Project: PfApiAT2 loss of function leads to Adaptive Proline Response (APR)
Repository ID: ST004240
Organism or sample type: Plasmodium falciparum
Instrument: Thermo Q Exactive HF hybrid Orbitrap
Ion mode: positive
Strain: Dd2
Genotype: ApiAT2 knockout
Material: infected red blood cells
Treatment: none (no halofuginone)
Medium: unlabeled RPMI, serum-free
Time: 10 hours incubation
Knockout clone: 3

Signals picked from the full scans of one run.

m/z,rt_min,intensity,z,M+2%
758.198,14.16,3.6e5,2,-
757.749,14.16,2.6e5,-,-
718.519,14.17,3.4e5,-,-
755.796,14.17,3.1e5,2,-
799.418,14.17,3.4e5,-,-
720.998,14.17,3.4e5,-,-
756.347,14.18,4.6e5,-,-
688.820,14.18,4.3e5,2,-
796.367,14.18,4.1e5,-,-
796.261,14.18,3.5e5,-,-
794.211,14.18,3.1e5,-,-
756.646,14.18,2.5e5,-,-
721.142,14.18,1.1e6,-,-
798.473,14.18,5.5e5,-,-
721.619,14.18,4.8e5,1,-
689.727,14.18,3.7e5,-,-
798.051,14.18,3.5e5,-,-
758.398,14.18,6.0e5,-,-
798.260,14.18,5.7e5,1,-
796.154,14.18,4.4e5,-,-
798.314,14.18,4.3e5,-,-
720.425,14.18,4.3e5,-,-
794.316,14.19,5.2e5,-,-
758.499,14.19,4.7e5,-,-
756.545,14.19,3.3e5,-,-
688.682,14.19,1.0e6,-,-
798.000,14.20,3.8e5,-,-
794.735,14.20,3.0e5,-,-
759.394,14.20,2.6e5,-,-
796.102,14.20,3.9e5,-,-
796.208,14.20,3.5e5,-,-
687.000,14.20,2.9e5,-,-
214.100,14.20,2.8e5,-,-
722.571,14.20,2.5e5,-,-
658.610,14.22,4.0e5,-,-
722.380,14.22,4.6e5,-,-
797.632,14.22,3.2e5,-,-
723.427,14.22,2.5e5,-,-
758.298,14.23,5.1e5,-,-
687.861,14.23,2.5e5,-,-
